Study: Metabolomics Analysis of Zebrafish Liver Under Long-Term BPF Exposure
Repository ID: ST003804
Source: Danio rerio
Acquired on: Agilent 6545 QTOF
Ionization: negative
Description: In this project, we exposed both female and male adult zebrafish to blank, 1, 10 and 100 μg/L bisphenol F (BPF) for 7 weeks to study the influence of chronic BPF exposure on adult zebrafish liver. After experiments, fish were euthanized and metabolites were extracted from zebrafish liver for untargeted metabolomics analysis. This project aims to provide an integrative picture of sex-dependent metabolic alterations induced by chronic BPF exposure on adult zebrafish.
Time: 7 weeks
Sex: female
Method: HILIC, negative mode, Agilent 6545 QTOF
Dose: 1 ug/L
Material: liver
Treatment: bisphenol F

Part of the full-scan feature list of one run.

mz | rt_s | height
212.1 | 321 | 7.5e2
174.0 | 322 | 6.7e2
175.0 | 322 | 4.4e2
222.1 | 323 | 6.7e2
165.0 | 324 | 9.6e3
101.0 | 324 | 1.1e3
89.0 | 326 | 9.0e2
280.1 | 327 | 2.4e3
301.0 | 328 | 9.1e2
135.0 | 329 | 1.9e4
127.1 | 329 | 3.1e3
327.1 | 329 | 1.2e3
309.0 | 329 | 1.1e3
239.0 | 329 | 7.2e2
211.0 | 329 | 4.7e2
335.0 | 330 | 5.5e2
102.1 | 331 | 2.7e3
315.1 | 333 | 4.8e2
185.0 | 333 | 4.5e2
167.0 | 334 | 8.3e3
154.0 | 334 | 9.7e2
283.2 | 334 | 5.8e2
335.1 | 335 | 1.1e3
347.1 | 335 | 4.4e2
99.0 | 339 | 2.9e3
403.0 | 339 | 1.9e3
402.0 | 339 | 4.9e2
203.1 | 340 | 3.1e5
415.1 | 340 | 1.3e4
391.1 | 340 | 7.1e3
414.1 | 340 | 2.3e3
171.0 | 340 | 1.9e3
113.0 | 340 | 1.6e3
390.1 | 340 | 1.6e3
185.0 | 340 | 6.2e2
429.1 | 340 | 4.5e2
487.1 | 341 | 1.3e3
407.1 | 341 | 1.1e3
385.0 | 341 | 8.3e2
307.0 | 341 | 6.5e2
104.0 | 342 | 6.5e3
383.1 | 342 | 3.0e3
83.0 | 343 | 7.1e2
210.0 | 343 | 5.8e2
395.1 | 345 | 3.8e3
215.1 | 345 | 4.3e2
85.0 | 347 | 5.8e2
245.0 | 349 | 6.4e3
101.0 | 349 | 1.7e3
209.0 | 350 | 1.2e3
353.1 | 350 | 6.1e2
173.0 | 351 | 1.4e3
784.1 | 351 | 1.0e3
217.0 | 352 | 1.0e3
354.1 | 352 | 4.8e2
119.0 | 353 | 5.5e3
101.0 | 353 | 2.3e3
147.0 | 353 | 1.6e3
175.0 | 354 | 4.1e3
227.0 | 354 | 1.1e3
366.1 | 354 | 7.8e2
236.1 | 354 | 5.9e2
179.1 | 355 | 2.0e4
89.0 | 355 | 1.2e4
195.1 | 355 | 5.6e3
359.1 | 355 | 5.3e3
161.0 | 355 | 3.2e3
113.0 | 355 | 3.1e3
367.1 | 355 | 3.0e3
71.0 | 355 | 2.7e3
215.0 | 355 | 2.7e3
143.0 | 355 | 1.7e3
547.2 | 355 | 1.2e3
283.0 | 355 | 8.6e2
131.0 | 355 | 8.3e2
85.0 | 355 | 6.9e2
349.2 | 355 | 5.0e2
229.0 | 355 | 4.8e2
165.0 | 356 | 4.6e3
149.0 | 356 | 5.6e2
111.0 | 358 | 6.3e2
298.1 | 359 | 3.0e4
165.0 | 359 | 8.5e3
310.1 | 359 | 1.7e3
143.0 | 359 | 8.3e2
292.0 | 359 | 7.6e2
173.0 | 360 | 1.9e3
174.0 | 360 | 1.7e3
383.1 | 360 | 8.3e2
118.1 | 361 | 4.1e4
310.1 | 361 | 3.5e3
292.1 | 361 | 1.5e3
74.0 | 361 | 1.3e3
160.1 | 362 | 5.2e2
88.0 | 363 | 2.2e4
130.1 | 363 | 1.3e4
304.1 | 363 | 7.5e2
128.0 | 363 | 6.1e2
115.0 | 365 | 1.9e3
146.0 | 365 | 6.3e2
316.0 | 365 | 4.8e2
175.0 | 366 | 1.3e5
87.0 | 366 | 2.0e3
351.1 | 367 | 5.0e3
300.0 | 368 | 6.3e3
358.0 | 368 | 5.5e2
359.0 | 369 | 2.0e3
171.0 | 370 | 9.8e2
381.1 | 370 | 5.7e2
124.0 | 371 | 3.9e5
249.0 | 371 | 2.6e4
80.0 | 371 | 8.6e3
318.1 | 371 | 1.2e3
624.1 | 371 | 7.6e2
499.1 | 372 | 1.7e3
168.0 | 372 | 9.7e2
82.0 | 372 | 4.4e2
320.1 | 373 | 6.0e2
999.1 | 374 | 5.1e2
874.1 | 375 | 5.2e2
749.1 | 375 | 5.1e2
81.0 | 375 | 4.5e2
195.0 | 378 | 1.8e3
404.1 | 379 | 6.0e2
403.6 | 380 | 1.7e3
196.0 | 380 | 6.6e2
808.1 | 381 | 2.2e3
298.0 | 382 | 1.7e3
279.1 | 382 | 1.3e3
116.9 | 382 | 4.7e2
173.0 | 383 | 9.7e2
270.1 | 384 | 1.5e3
154.1 | 386 | 7.0e3
195.1 | 386 | 3.6e3
300.1 | 386 | 8.1e2
365.1 | 387 | 5.1e2
145.1 | 388 | 7.6e4
127.1 | 388 | 2.0e3
128.0 | 388 | 6.7e2
291.1 | 389 | 3.0e3
313.1 | 389 | 1.4e3
205.0 | 393 | 1.3e3
277.1 | 393 | 1.0e3
299.1 | 393 | 4.6e2
131.0 | 394 | 1.7e4
113.0 | 394 | 1.4e3
114.0 | 394 | 9.3e2
319.0 | 394 | 9.0e2
263.1 | 394 | 4.8e2
487.2 | 395 | 1.0e3
337.1 | 396 | 1.2e3
473.2 | 397 | 1.7e3
305.0 | 397 | 1.1e3
129.0 | 397 | 1.0e3
341.1 | 397 | 8.3e2
147.0 | 398 | 1.6e3
116.9 | 398 | 5.7e2
83.0 | 398 | 5.2e2
664.1 | 399 | 3.3e3
191.0 | 399 | 2.4e3
173.0 | 399 | 1.9e3
104.0 | 400 | 3.2e3
161.0 | 400 | 2.7e3
286.1 | 400 | 8.6e2
278.0 | 400 | 6.5e2
179.1 | 400 | 5.3e2
182.0 | 400 | 4.4e2
209.0 | 401 | 9.2e2
446.2 | 401 | 6.4e2
194.9 | 402 | 8.5e2
173.0 | 403 | 1.2e3
175.0 | 403 | 8.8e2
424.0 | 403 | 8.3e2
688.2 | 403 | 7.4e2
252.0 | 403 | 5.9e2
346.1 | 404 | 1.4e4
266.9 | 404 | 7.6e2
236.0 | 404 | 4.9e2
693.1 | 404 | 4.3e2
189.0 | 405 | 1.0e3
453.1 | 405 | 7.8e2
653.1 | 406 | 1.2e3
111.0 | 407 | 4.8e3
79.0 | 407 | 2.3e3
418.1 | 407 | 1.5e3
188.1 | 407 | 4.4e2
152.5 | 408 | 4.8e2
306.1 | 409 | 8.9e4
613.2 | 409 | 1.3e3
258.0 | 409 | 5.8e2
382.6 | 409 | 5.1e2
766.1 | 410 | 4.9e2
272.1 | 410 | 4.6e2
131.1 | 411 | 2.3e3
488.2 | 411 | 1.4e3
174.1 | 412 | 5.3e3
214.0 | 412 | 1.2e3
969.2 | 412 | 4.4e2
146.0 | 413 | 6.0e4
662.1 | 413 | 6.5e3
